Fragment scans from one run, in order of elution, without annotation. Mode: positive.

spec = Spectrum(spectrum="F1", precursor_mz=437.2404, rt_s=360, mass=np.array([107.082,155.078,199.165,200.171,239.150,247.169,251.138,283.032,285.169,305.156,312.761,325.127,369.236,399.244,426.253,433.435,435.267,437.240]), I=np.array([5.6,5.0,10.1,7.1,4.3,4.7,6.2,4.7,4.3,5.4,4.9,5.0,5.8,4.5,11.8,4.4,10.0,100.0]))

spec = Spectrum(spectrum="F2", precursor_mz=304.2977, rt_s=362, mass=np.array([132.071,133.033,135.117,139.111,141.088,159.066,165.089,197.119,205.121,209.134,212.238,216.075,248.746,252.157,283.009,285.189,296.139,304.299]), I=np.array([10.4,8.2,7.8,8.8,9.1,7.7,9.5,6.4,9.3,7.5,11.3,7.8,6.4,8.8,7.3,10.8,8.4,100.0]))

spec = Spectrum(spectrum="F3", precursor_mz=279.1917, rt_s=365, mass=np.array([105.074,115.091,145.097,164.915,166.132,169.048,181.119,185.962,193.160,207.141,233.076,240.096,243.134,277.137,277.173,279.192]), I=np.array([47.9,57.3,47.9,35.4,21.9,52.1,56.2,57.3,39.6,42.7,46.9,37.5,24.0,43.8,74.0,100.0]))

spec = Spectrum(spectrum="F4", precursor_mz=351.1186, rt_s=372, mass=np.array([158.966,174.158,205.124,214.965,222.138,239.110,271.156,277.213,280.177,287.122,293.276,295.225,335.283,337.075,347.358,349.195,349.278,351.117]), I=np.array([18.2,15.7,25.8,28.9,28.3,29.6,32.7,23.9,30.2,28.9,17.6,18.9,26.4,20.8,29.6,39.0,32.7,100.0]))

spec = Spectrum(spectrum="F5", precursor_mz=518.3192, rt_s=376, mass=np.array([119.083,184.094,185.094,223.116,227.133,255.204,263.945,265.136,274.157,307.100,307.163,326.310,360.146,473.245,473.379,482.276,489.273,518.316]), I=np.array([26.2,26.8,29.3,27.4,31.7,23.8,32.9,25.0,26.8,53.0,34.8,26.2,29.3,26.8,24.4,32.3,33.5,100.0]))

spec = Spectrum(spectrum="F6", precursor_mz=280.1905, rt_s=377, mass=np.array([109.065,109.100,125.009,130.109,148.075,150.087,152.106,163.897,166.887,167.111,183.948,195.096,197.206,224.127,260.201,261.139,278.125,280.187]), I=np.array([11.1,20.1,21.1,19.1,25.6,23.6,19.1,12.6,3.0,17.6,30.2,18.1,5.5,13.1,21.1,19.1,15.1,100.0]))

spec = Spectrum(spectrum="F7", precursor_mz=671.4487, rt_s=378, mass=np.array([171.094,211.110,227.204,233.092,355.153,357.145,367.239,381.211,453.291,473.088,485.314,502.283,510.223,551.281,636.878,657.434,669.440,671.446]), I=np.array([39.3,47.7,43.9,56.1,81.3,41.1,40.2,38.3,42.1,42.1,72.0,41.1,41.1,45.8,43.9,46.7,88.8,100.0]))

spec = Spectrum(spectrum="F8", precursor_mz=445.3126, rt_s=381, mass=np.array([155.091,165.804,195.118,211.209,233.113,261.111,262.818,273.008,283.897,348.959,359.119,385.322,386.003,387.114,388.262,443.256,443.305,445.314]), I=np.array([14.0,12.3,11.2,10.6,13.1,12.3,12.6,10.6,14.8,12.6,12.3,10.9,13.1,11.5,10.3,11.7,10.1,100.0]))

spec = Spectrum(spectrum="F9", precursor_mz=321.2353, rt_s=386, mass=np.array([95.055,117.842,120.908,137.135,152.986,213.212,243.945,246.232,251.049,281.267,285.200,301.209,303.154,319.080,319.164,319.218,321.240]), I=np.array([11.0,13.2,8.8,18.1,7.1,21.4,16.5,24.2,27.5,16.5,20.9,21.4,28.0,26.4,27.5,50.0,100.0]))

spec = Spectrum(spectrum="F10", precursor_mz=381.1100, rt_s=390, mass=np.array([150.942,217.209,271.145,285.226,293.194,297.246,299.157,299.253,307.797,311.148,329.080,331.159,365.323,371.162,379.154,379.196,379.249,381.108]), I=np.array([29.0,26.3,9.6,14.0,41.2,28.1,50.9,21.9,37.7,14.0,32.4,42.1,36.8,18.4,65.8,31.6,29.8,100.0]))

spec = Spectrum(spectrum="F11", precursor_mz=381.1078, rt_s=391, mass=np.array([145.102,162.088,163.088,168.918,215.184,253.024,253.306,255.321,291.187,297.239,366.663,367.884,379.148,379.242,379.290,381.107]), I=np.array([31.7,31.7,43.1,8.9,26.0,31.7,35.0,23.6,25.2,41.5,20.3,28.5,35.8,30.1,30.1,100.0]))

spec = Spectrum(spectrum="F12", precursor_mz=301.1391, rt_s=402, mass=np.array([102.140,111.118,133.852,138.862,165.179,170.088,183.905,235.056,241.189,245.090,245.152,246.088,263.085,285.277,286.088,287.102,299.199,301.142]), I=np.array([13.5,27.3,10.2,14.4,12.3,9.0,8.7,10.2,11.7,8.7,15.6,14.1,10.2,10.5,13.8,11.1,10.5,100.0]))

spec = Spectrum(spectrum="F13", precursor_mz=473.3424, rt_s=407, mass=np.array([111.080,149.058,186.810,263.186,281.999,299.206,303.206,384.420,399.229,409.233,413.253,425.304,462.709,470.258,470.940,471.272,471.308,473.345]), I=np.array([15.8,20.0,17.3,15.4,17.7,15.8,14.6,20.0,16.9,13.8,15.8,13.8,14.2,17.7,16.1,14.6,21.5,100.0]))

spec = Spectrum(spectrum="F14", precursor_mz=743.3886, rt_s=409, mass=np.array([175.148,189.036,237.734,251.128,297.082,317.135,335.178,340.897,356.844,359.228,474.219,483.368,484.354,491.265,580.325,615.809,685.343,709.468]), I=np.array([37.8,31.9,40.0,35.5,32.6,31.9,38.5,31.9,31.1,32.6,31.1,100.0,60.0,31.9,36.3,37.0,37.0,34.1]))

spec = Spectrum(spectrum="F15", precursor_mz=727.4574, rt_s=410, mass=np.array([99.054,109.069,135.114,151.035,224.273,225.115,257.712,271.162,337.192,483.321,592.256,597.334,643.480,651.680,700.241,705.053,725.118,727.462]), I=np.array([16.0,15.2,11.8,13.6,12.6,13.9,11.5,14.2,12.1,15.0,13.1,12.1,13.4,15.2,13.9,12.1,11.8,100.0]))

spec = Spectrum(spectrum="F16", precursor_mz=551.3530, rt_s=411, mass=np.array([171.061,205.090,217.071,251.160,272.186,303.149,365.194,377.221,465.254,479.265,493.283,502.266,505.312,533.166,545.372,549.281,549.320,551.354]), I=np.array([7.4,6.7,8.5,7.4,7.1,8.9,6.8,6.7,14.4,10.3,7.9,9.1,8.5,8.2,7.4,9.2,7.3,100.0]))

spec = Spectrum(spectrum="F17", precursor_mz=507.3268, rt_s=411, mass=np.array([112.049,138.830,171.122,187.117,193.157,199.004,210.119,227.126,235.138,308.189,422.394,428.280,443.212,443.329,475.295,505.316,505.729,507.327]), I=np.array([5.8,4.6,4.8,5.2,6.4,7.3,6.8,6.4,5.3,6.1,5.4,6.1,4.7,5.4,5.6,4.9,4.7,100.0]))

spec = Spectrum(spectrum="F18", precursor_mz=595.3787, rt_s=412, mass=np.array([127.042,142.059,143.090,171.065,171.112,185.075,231.142,301.137,392.135,393.270,523.299,546.401,557.844,576.309,580.430,592.669,593.382,595.380]), I=np.array([10.2,9.0,12.7,9.6,8.8,10.0,8.3,9.8,8.5,9.6,10.8,8.5,10.6,9.2,9.4,8.8,9.8,100.0]))

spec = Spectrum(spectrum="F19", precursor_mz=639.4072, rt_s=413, mass=np.array([111.042,127.040,131.089,225.094,277.147,341.265,385.979,389.204,453.333,457.671,485.371,498.313,539.420,561.396,636.383,636.753,637.382,639.410]), I=np.array([32.8,40.9,34.3,35.0,35.0,33.6,32.8,32.8,35.0,36.5,37.2,32.1,35.8,68.6,48.9,38.7,35.8,100.0]))

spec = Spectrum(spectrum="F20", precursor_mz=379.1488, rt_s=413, mass=np.array([210.862,234.090,264.961,305.094,311.124,315.783,321.274,332.193,359.228,361.257,363.310,364.309,369.206,377.142,377.237,377.304,379.149]), I=np.array([4.1,24.1,10.2,12.2,11.4,13.5,18.0,17.6,18.8,16.3,20.0,12.2,15.5,15.5,13.5,13.9,100.0]))

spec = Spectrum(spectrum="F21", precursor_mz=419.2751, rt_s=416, mass=np.array([153.023,166.088,207.124,232.138,233.077,261.071,277.090,305.271,316.210,329.690,330.186,334.176,387.267,395.238,416.467,417.394,417.711,419.278]), I=np.array([10.4,14.8,11.4,16.3,11.9,11.6,10.6,11.4,10.6,10.9,11.9,10.6,12.1,13.8,16.8,12.3,10.9,100.0]))

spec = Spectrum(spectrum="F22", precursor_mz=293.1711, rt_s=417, mass=np.array([87.066,101.057,129.094,135.112,158.901,161.129,176.060,219.031,246.132,248.175,293.174]), I=np.array([18.4,14.3,4.9,17.6,15.9,10.6,13.1,6.9,14.7,2.9,100.0]))

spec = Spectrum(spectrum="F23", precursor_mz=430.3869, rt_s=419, mass=np.array([99.042,145.008,180.880,243.196,260.939,267.266,291.716,306.127,306.277,311.290,312.292,333.136,333.190,392.394,428.150,428.275,428.379,430.384]), I=np.array([4.9,4.6,4.3,4.4,4.3,6.1,3.8,5.2,4.9,23.4,5.7,3.9,4.6,4.3,7.7,4.8,7.5,100.0]))

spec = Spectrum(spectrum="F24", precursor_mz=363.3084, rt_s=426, mass=np.array([126.889,133.084,134.088,150.139,169.200,177.108,188.074,189.044,195.125,202.133,214.230,240.081,250.183,257.250,301.209,327.220,352.212,363.310]), I=np.array([24.5,68.7,28.8,35.0,29.4,21.5,41.7,20.3,89.6,22.1,23.3,26.4,27.6,53.4,23.9,21.5,28.2,100.0]))

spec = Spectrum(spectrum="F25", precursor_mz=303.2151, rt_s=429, mass=np.array([112.118,117.025,125.093,131.080,139.109,145.087,145.145,146.088,163.085,173.078,175.034,189.093,191.091,193.124,201.144,202.150,229.143,247.248]), I=np.array([16.5,19.4,15.7,20.3,20.3,100.0,11.2,20.3,12.4,12.8,13.2,16.1,12.8,25.6,12.0,10.7,13.2,21.1]))

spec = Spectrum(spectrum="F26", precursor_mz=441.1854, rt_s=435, mass=np.array([96.856,106.961,137.931,139.050,179.185,197.114,200.800,243.175,244.013,263.234,300.002,324.973,351.182,390.870,397.771,407.294,433.693,441.186]), I=np.array([15.6,16.4,18.0,23.2,15.2,18.0,14.4,15.6,19.2,15.2,14.8,20.4,16.8,16.4,16.4,15.6,20.8,100.0]))

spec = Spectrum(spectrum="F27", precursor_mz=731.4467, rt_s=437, mass=np.array([174.069,283.258,291.177,425.211,437.020,516.229,530.141,561.384,587.818,589.373,665.405,689.450,704.424,711.473,712.407,717.959,719.947,731.449]), I=np.array([36.4,53.0,31.1,42.4,44.4,42.4,32.4,31.1,30.4,35.1,32.4,33.1,37.7,34.4,33.1,43.0,31.8,100.0]))

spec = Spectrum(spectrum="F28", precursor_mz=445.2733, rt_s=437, mass=np.array([135.082,227.174,255.233,295.150,330.410,348.353,393.187,407.358,409.188,409.257,425.332,442.188,443.140,443.195,443.267,443.333,443.390,445.280]), I=np.array([6.3,7.2,7.0,6.6,6.7,5.7,8.0,6.1,6.9,7.0,7.0,8.9,6.4,15.0,17.8,100.0,11.1,25.5]))

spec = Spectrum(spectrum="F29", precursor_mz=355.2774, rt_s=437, mass=np.array([101.063,153.178,180.932,197.933,245.224,285.186,294.228,302.700,313.199,313.241,313.283,324.672,331.302,332.290,337.338,339.275,349.323,355.282]), I=np.array([5.9,6.5,4.9,5.5,6.0,4.7,5.4,7.6,6.3,5.1,5.5,4.8,10.0,8.0,4.5,5.2,4.7,100.0]))

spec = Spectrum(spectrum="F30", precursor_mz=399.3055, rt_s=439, mass=np.array([161.099,185.076,209.134,216.131,217.024,250.284,259.157,260.946,263.237,271.090,274.077,277.087,293.747,332.955,366.702,390.788,397.286,399.305]), I=np.array([6.2,4.7,7.9,5.9,6.2,6.2,11.5,8.2,5.6,5.1,8.2,5.4,5.0,5.1,5.4,5.1,6.8,100.0]))

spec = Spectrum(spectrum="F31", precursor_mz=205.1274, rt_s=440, mass=np.array([115.961,151.113,164.951,165.993,169.213,203.042]), I=np.array([100.0,54.5,86.3,81.8,11.4,86.3]))

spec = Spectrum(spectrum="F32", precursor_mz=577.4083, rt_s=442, mass=np.array([185.132,187.128,206.117,327.670,344.981,397.227,397.346,398.303,398.346,419.353,459.009,535.347,545.293,561.866,562.305,574.595,575.409,577.412]), I=np.array([11.4,12.0,10.3,10.6,11.7,11.1,62.5,12.2,28.3,11.7,12.5,10.9,11.7,14.4,14.7,10.6,100.0,34.2]))

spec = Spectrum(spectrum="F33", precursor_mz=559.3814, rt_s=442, mass=np.array([136.118,189.118,203.948,289.001,312.266,356.183,357.951,413.338,427.215,429.171,500.350,510.889,525.368,525.847,533.322,541.614,557.430,559.381]), I=np.array([13.3,15.8,14.6,19.8,16.1,11.1,13.0,13.3,16.1,10.8,10.8,10.8,19.5,12.7,13.0,11.1,13.9,100.0]))

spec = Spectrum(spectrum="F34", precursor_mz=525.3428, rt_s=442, mass=np.array([121.094,151.111,185.046,190.066,209.125,215.145,311.254,383.301,428.215,507.427,507.902,512.668,514.332,522.597,523.295,523.345,523.603,525.347]), I=np.array([20.9,20.9,20.0,18.3,21.3,21.7,19.6,23.5,23.9,20.0,26.5,22.6,19.6,53.0,23.9,20.0,34.8,100.0]))

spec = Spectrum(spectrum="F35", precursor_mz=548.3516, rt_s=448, mass=np.array([169.080,199.122,251.160,269.036,285.997,384.475,399.241,407.254,490.973,524.524,537.862,539.901,545.395,545.871,546.370,546.433,546.833,548.351]), I=np.array([4.3,4.4,4.8,4.4,5.6,4.5,4.5,5.1,4.5,4.5,7.6,6.0,7.0,8.7,8.4,4.9,4.4,100.0]))

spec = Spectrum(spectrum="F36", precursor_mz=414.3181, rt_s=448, mass=np.array([123.118,129.019,130.050,132.105,148.066,157.012,213.075,231.206,267.126,267.273,297.195,302.247,317.170,342.228,355.792,397.259,397.334,414.319]), I=np.array([41.3,36.4,100.0,41.3,49.6,42.1,33.9,33.9,37.2,27.3,38.8,31.4,28.9,33.1,51.2,32.2,27.3,56.2]))

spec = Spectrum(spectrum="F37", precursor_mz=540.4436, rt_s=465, mass=np.array([98.975,177.009,177.113,178.115,261.145,327.187,329.257,364.354,384.252,480.332,481.323,506.378,518.969,519.263,523.421,524.418,537.338,538.333]), I=np.array([36.0,33.8,40.4,33.8,31.6,31.6,40.4,34.6,33.1,33.1,58.1,30.2,59.6,37.5,52.9,37.5,100.0,44.8]))

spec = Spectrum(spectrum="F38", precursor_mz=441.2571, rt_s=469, mass=np.array([95.087,108.142,186.945,196.153,265.246,266.281,306.911,351.126,382.311,395.341,410.252,418.305,427.350,432.819,438.189,439.090,439.351,441.258]), I=np.array([12.7,11.1,8.8,14.7,9.1,14.0,15.6,8.1,11.4,5.2,20.2,8.8,8.1,14.0,8.8,8.8,17.9,100.0]))

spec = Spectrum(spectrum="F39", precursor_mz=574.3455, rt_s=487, mass=np.array([166.088,196.131,212.176,314.281,377.316,386.722,423.311,436.824,496.834,511.424,540.352,540.851,541.358,541.369,548.341,555.425,571.688,572.464]), I=np.array([13.4,9.7,9.5,11.1,12.1,10.7,9.5,9.9,13.2,9.5,100.0,63.2,32.3,28.8,11.1,15.2,10.3,9.9]))

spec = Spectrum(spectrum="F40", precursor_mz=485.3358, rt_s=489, mass=np.array([188.136,254.181,276.204,276.702,320.234,345.319,373.275,373.779,374.278,427.370,441.396,464.413,475.372,482.379,482.431,482.888,483.390,483.457]), I=np.array([18.4,17.7,37.1,19.7,20.1,17.4,62.2,17.4,18.1,18.7,34.1,20.1,20.1,77.9,20.1,52.9,22.7,100.0]))

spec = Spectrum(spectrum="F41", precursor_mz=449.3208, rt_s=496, mass=np.array([165.097,171.000,226.943,238.787,243.938,257.198,279.224,289.210,313.156,329.188,330.087,347.261,381.291,415.253,447.318,447.330,447.424,449.322]), I=np.array([10.2,10.2,8.1,8.0,8.3,7.4,10.6,6.8,9.1,9.3,11.2,7.0,13.5,9.5,8.1,6.8,7.6,100.0]))

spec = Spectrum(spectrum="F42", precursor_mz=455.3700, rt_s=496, mass=np.array([249.192,320.863,332.696,357.152,373.228,373.336,386.271,403.670,405.388,413.260,435.373,436.357,438.347,452.804,453.300,453.345,453.422,455.374]), I=np.array([34.4,31.2,30.1,23.7,21.5,37.6,39.8,30.1,34.4,23.7,34.4,47.3,47.3,44.1,48.4,31.2,33.3,100.0]))

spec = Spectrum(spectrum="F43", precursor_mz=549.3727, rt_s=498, mass=np.array([237.920,272.698,298.341,299.348,343.238,353.273,386.471,432.914,469.817,491.348,515.306,529.326,530.971,544.665,546.326,547.361,547.400,549.372]), I=np.array([15.9,22.3,16.4,18.2,17.7,16.4,16.8,15.9,19.1,20.5,21.8,16.4,28.2,25.0,25.0,50.0,19.1,100.0]))

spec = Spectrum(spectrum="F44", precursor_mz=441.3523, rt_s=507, mass=np.array([101.015,117.853,148.063,154.135,171.078,202.960,203.181,251.156,267.755,297.212,350.399,374.295,381.316,423.372,438.331,439.186,439.365,441.350]), I=np.array([9.2,10.6,16.8,15.1,12.3,8.9,15.8,11.6,8.9,13.4,9.9,11.0,20.2,14.4,7.2,9.6,13.4,100.0]))

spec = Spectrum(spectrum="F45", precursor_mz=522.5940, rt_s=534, mass=np.array([122.097,124.076,181.082,182.789,239.126,252.774,268.303,270.317,271.325,296.345,298.345,299.352,349.752,457.331,469.978,489.322,519.437,522.595]), I=np.array([9.7,7.4,6.7,9.3,9.0,6.2,8.1,28.5,6.7,7.8,10.2,7.4,7.3,6.7,7.9,9.0,7.8,100.0]))

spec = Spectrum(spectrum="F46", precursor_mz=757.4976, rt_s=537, mass=np.array([158.969,226.955,287.156,312.991,485.292,615.363,617.642,622.533,630.539,672.745,686.406,689.512,690.515,691.285,727.526,753.492,755.687,755.944]), I=np.array([54.9,48.0,39.2,38.2,37.2,40.2,66.6,36.3,40.2,36.3,48.0,100.0,38.2,54.9,40.2,48.0,39.2,36.3]))

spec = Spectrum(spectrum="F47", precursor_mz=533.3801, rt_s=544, mass=np.array([126.966,218.046,284.336,298.341,410.289,467.289,472.284,473.349,475.369,477.354,485.345,513.299,516.379,530.353,531.372,531.689,531.851,533.381]), I=np.array([6.2,8.5,7.9,8.7,8.3,6.0,9.7,7.0,8.1,8.1,7.4,11.0,7.4,10.5,11.0,9.3,11.0,100.0]))

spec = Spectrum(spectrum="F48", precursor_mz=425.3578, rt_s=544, mass=np.array([237.172,243.237,247.173,253.192,266.321,280.814,292.272,311.254,313.312,339.807,342.060,342.218,358.320,369.379,382.873,399.766,409.495,425.360]), I=np.array([5.5,7.4,5.8,3.5,6.3,6.9,4.9,8.1,6.5,4.4,7.4,4.2,6.3,6.0,5.6,5.5,7.4,100.0]))

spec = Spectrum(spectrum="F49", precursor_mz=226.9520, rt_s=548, mass=np.array([146.002,158.962,211.125]), I=np.array([27.9,100.0,45.2]))

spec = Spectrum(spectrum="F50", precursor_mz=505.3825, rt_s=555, mass=np.array([123.038,181.130,184.879,292.190,310.832,351.936,361.196,373.717,377.176,382.409,465.328,496.244,499.121,502.372,503.823]), I=np.array([55.6,37.1,90.8,77.8,66.7,87.1,53.7,74.1,63.0,37.1,100.0,51.9,37.1,57.4,79.6]))

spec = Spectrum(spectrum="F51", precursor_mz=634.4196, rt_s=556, mass=np.array([139.854,158.963,211.099,226.954,362.924,402.684,423.383,430.908,498.909,516.157,568.380,609.399,630.445,631.439,631.730,631.931,632.384,634.421]), I=np.array([20.2,37.7,22.6,51.4,25.0,16.4,20.5,27.1,39.0,16.4,17.5,16.8,20.2,20.5,18.2,30.8,24.3,100.0]))

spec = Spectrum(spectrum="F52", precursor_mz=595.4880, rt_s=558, mass=np.array([148.020,256.962,305.223,461.879,528.274,529.382,540.351,541.629,564.393,566.310,575.951,592.723,593.415,593.447,593.484,593.631,593.946,595.487]), I=np.array([24.1,24.1,23.5,27.8,24.6,26.7,27.8,28.9,24.1,23.5,28.3,24.1,28.3,28.9,25.1,28.3,32.1,100.0]))

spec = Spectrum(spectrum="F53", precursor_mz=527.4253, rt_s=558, mass=np.array([147.007,184.883,226.954,247.226,299.355,388.231,390.218,460.383,465.763,476.993,481.385,485.288,502.601,508.401,524.329,524.603,525.614,527.431]), I=np.array([7.1,6.6,7.0,5.8,18.6,5.3,6.0,6.6,5.3,5.3,5.3,7.5,6.1,6.6,12.3,20.8,9.1,100.0]))

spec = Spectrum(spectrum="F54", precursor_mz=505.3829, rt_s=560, mass=np.array([186.005,217.802,250.176,265.136,270.313,298.352,320.864,371.148,437.190,439.173,460.092,462.341,467.361,492.390,501.904,502.367,502.587,505.382]), I=np.array([10.1,9.1,7.6,12.7,10.9,9.1,7.6,7.8,8.6,3.0,9.1,14.7,9.6,2.0,6.6,7.1,11.6,100.0]))

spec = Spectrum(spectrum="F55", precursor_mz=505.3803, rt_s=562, mass=np.array([139.924,218.919,219.134,231.249,251.162,270.140,286.714,317.092,319.118,323.901,344.843,489.496,502.344,502.845,503.112,503.343,503.872,505.386]), I=np.array([33.1,23.4,23.4,4.0,25.0,38.7,28.2,37.1,29.0,41.1,4.8,24.2,45.2,54.8,13.7,48.4,42.7,100.0]))

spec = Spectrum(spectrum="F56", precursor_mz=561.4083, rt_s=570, mass=np.array([195.106,253.280,274.996,283.273,294.937,350.204,355.033,355.904,357.147,358.899,397.476,428.209,450.768,495.414,540.866,558.392,558.425,559.388]), I=np.array([24.7,34.9,22.3,27.7,13.9,19.3,20.5,19.3,22.3,16.9,17.5,17.5,19.3,24.1,20.5,22.3,16.9,100.0]))

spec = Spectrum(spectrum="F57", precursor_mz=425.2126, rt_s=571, mass=np.array([226.947,254.866,263.055,281.130,282.346,312.029,343.764,354.755,365.254,366.087,369.155,376.225,412.398,420.999,423.273,423.441,423.686,425.213]), I=np.array([5.9,5.2,6.3,5.6,7.5,4.2,4.3,6.0,5.0,4.3,4.4,6.8,5.2,5.0,5.1,6.3,5.0,100.0]))

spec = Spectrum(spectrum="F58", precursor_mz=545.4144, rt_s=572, mass=np.array([98.979,163.148,226.939,238.771,256.967,261.146,261.170,274.129,296.337,298.348,300.856,317.102,473.711,524.299,541.181,543.389,543.550,545.415]), I=np.array([37.3,38.1,24.6,44.9,30.5,29.6,52.5,41.5,49.1,100.0,23.7,38.1,28.0,25.4,26.3,54.2,26.3,35.6]))

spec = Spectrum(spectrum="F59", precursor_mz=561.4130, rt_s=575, mass=np.array([194.035,226.790,276.924,322.248,333.215,333.397,339.274,339.406,348.675,390.244,435.269,481.702,523.170,539.336,558.902,559.387,559.427,561.406]), I=np.array([9.7,10.5,13.3,10.5,10.5,10.5,11.9,10.0,9.1,11.4,12.5,11.9,12.5,10.8,12.5,24.7,27.1,100.0]))

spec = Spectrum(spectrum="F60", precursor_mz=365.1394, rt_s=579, mass=np.array([119.129,126.930,158.964,167.976,185.148,226.951,227.954,239.966,243.100,296.972,299.202,314.909,321.398,362.244,363.199,363.287,365.135]), I=np.array([8.2,3.4,25.4,13.3,10.4,46.9,11.0,4.8,11.3,7.6,14.7,12.1,11.3,10.2,9.9,9.9,100.0]))

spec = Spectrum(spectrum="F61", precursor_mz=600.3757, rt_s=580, mass=np.array([226.947,294.939,315.171,317.173,319.187,347.221,348.766,362.919,406.303,408.408,430.917,480.303,508.441,559.580,566.896,580.713,598.411,598.751]), I=np.array([83.0,41.0,55.0,100.0,44.0,50.0,50.0,44.0,46.0,45.0,68.0,49.0,49.0,46.0,48.0,44.0,44.0,41.0]))

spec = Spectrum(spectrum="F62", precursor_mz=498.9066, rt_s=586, mass=np.array([158.966,215.104,226.951,227.955,238.018,294.954,295.040,295.088,303.042,362.800,362.921,418.332,429.342,430.911,431.911,495.564,496.575,497.356]), I=np.array([37.1,22.5,100.0,21.1,17.8,18.3,17.4,18.8,17.4,18.3,68.1,22.1,17.4,41.3,40.8,25.8,19.3,19.3]))

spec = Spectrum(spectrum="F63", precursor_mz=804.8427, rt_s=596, mass=np.array([226.950,235.126,352.388,430.918,498.914,668.868,684.301,702.862,757.182,762.729,785.884,798.725,801.546,802.131,802.540,802.607,803.208,804.841]), I=np.array([55.4,30.7,25.9,100.0,27.1,23.5,33.7,24.7,24.7,23.5,31.3,23.5,27.7,25.9,34.9,47.6,31.3,33.7]))

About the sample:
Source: Homo sapiens
Instrument: maXis
Study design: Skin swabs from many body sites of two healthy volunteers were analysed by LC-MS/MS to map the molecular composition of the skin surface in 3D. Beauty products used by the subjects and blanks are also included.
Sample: clinical group: healthy; extract: ethanol-water (1:1); method: electrospray ionization (positive), C18 reverse phase, maXis Impact; material: skin swab
Study: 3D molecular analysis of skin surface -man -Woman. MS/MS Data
